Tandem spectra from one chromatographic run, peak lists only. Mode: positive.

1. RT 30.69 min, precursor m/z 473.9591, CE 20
464.957 927
473.955 999

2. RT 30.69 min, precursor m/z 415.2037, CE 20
119.085 999

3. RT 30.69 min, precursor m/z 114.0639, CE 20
70.064 999
114.065 661

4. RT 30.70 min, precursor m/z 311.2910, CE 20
91.054 999

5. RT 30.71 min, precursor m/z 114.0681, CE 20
70.065 999
114.066 885

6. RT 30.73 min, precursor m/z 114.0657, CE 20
70.065 999
114.064 872

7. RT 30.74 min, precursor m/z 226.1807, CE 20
95.085 999

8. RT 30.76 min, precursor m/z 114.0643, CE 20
70.065 919
114.065 999

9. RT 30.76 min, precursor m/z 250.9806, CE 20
196.963 486
223.974 999
241.986 706

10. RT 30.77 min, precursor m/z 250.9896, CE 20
196.963 450
223.976 999
241.986 737
250.987 408

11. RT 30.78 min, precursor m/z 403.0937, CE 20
385.082 708
403.093 999

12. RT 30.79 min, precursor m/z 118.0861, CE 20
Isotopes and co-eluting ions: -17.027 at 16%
72.080 999

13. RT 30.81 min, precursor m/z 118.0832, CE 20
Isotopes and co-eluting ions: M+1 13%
72.081 999

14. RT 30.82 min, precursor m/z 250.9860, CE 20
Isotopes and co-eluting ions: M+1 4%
196.963 644
223.974 652
241.986 999
250.986 832

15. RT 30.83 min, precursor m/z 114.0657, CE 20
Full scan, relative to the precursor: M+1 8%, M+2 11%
70.066 674
114.064 999

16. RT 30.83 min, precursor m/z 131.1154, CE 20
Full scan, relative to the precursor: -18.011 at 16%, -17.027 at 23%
86.097 999
131.117 395

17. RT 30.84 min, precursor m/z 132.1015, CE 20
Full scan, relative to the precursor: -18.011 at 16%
86.096 999

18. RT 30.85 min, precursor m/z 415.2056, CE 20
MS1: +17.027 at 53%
119.084 999

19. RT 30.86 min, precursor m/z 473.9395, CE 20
464.953 999

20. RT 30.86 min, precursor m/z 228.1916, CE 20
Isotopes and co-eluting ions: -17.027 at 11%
83.085 563
95.085 999
109.101 726

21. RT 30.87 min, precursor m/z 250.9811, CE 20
196.965 520
223.974 999
241.985 873

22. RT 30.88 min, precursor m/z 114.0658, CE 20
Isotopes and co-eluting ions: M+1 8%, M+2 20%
114.066 999

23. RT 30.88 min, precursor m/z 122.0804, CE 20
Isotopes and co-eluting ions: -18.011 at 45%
122.095 999

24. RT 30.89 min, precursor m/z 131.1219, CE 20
86.096 999

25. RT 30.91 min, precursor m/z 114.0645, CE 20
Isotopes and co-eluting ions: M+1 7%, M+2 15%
70.065 977
114.065 999

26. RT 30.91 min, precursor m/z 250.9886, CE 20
196.963 484
223.975 999
241.984 687
250.988 363

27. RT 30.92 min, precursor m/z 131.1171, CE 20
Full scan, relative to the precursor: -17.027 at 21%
86.096 999

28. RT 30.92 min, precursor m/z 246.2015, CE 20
246.204 999

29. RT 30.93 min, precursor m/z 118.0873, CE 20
72.081 999

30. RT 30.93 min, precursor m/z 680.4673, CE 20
607.391 209
608.397 153
663.454 999
664.456 497
665.460 154

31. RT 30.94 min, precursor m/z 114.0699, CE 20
70.065 937
114.066 999

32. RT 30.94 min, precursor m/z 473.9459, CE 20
464.956 999

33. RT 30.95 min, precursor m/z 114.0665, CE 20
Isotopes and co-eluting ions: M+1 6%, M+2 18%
70.064 737
114.065 999

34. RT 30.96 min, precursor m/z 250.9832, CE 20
196.963 773
223.975 999
241.985 805
250.985 298

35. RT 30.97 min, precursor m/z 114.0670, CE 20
70.065 999

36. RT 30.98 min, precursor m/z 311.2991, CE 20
91.054 999
149.021 371

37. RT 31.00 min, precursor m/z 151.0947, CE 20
150.089 999

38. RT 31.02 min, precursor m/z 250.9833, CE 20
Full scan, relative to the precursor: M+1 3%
196.963 625
223.974 897
241.986 999
250.987 535

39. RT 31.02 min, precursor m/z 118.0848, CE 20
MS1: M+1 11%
72.081 999

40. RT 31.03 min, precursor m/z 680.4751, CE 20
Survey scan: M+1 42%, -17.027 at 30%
607.390 217
663.454 999
664.456 574

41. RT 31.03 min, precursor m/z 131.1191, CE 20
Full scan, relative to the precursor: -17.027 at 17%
86.097 999

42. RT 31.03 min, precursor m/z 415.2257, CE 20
119.084 999

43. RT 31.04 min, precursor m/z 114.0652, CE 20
70.065 999
114.065 812

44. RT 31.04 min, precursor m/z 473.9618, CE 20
464.955 660
473.957 999

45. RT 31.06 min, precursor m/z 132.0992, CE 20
86.096 999

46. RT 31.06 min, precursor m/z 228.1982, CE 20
67.054 543
95.085 999
109.102 550

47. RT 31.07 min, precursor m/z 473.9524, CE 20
464.957 849
473.957 999

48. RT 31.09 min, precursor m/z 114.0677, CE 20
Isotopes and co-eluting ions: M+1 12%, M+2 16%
114.065 999

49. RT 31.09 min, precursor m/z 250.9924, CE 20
196.964 570
223.976 900
241.986 999

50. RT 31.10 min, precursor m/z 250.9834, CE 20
196.964 485
223.974 672
241.985 999

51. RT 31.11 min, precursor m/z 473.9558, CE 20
473.953 999

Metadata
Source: Homo sapiens
Acquired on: Bruker Impact II QqTOF
Sample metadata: method: HILIC; SeQuant ZIC-pHILIC Column; Bruker Impact II QqTOF; clinical group: compensated NAFLD-related cirrhosis; material: serum; chromatography: HILIC; SeQuant ZIC-pHILIC Column
Title: Cirrhosis-related metabolomics study
Repository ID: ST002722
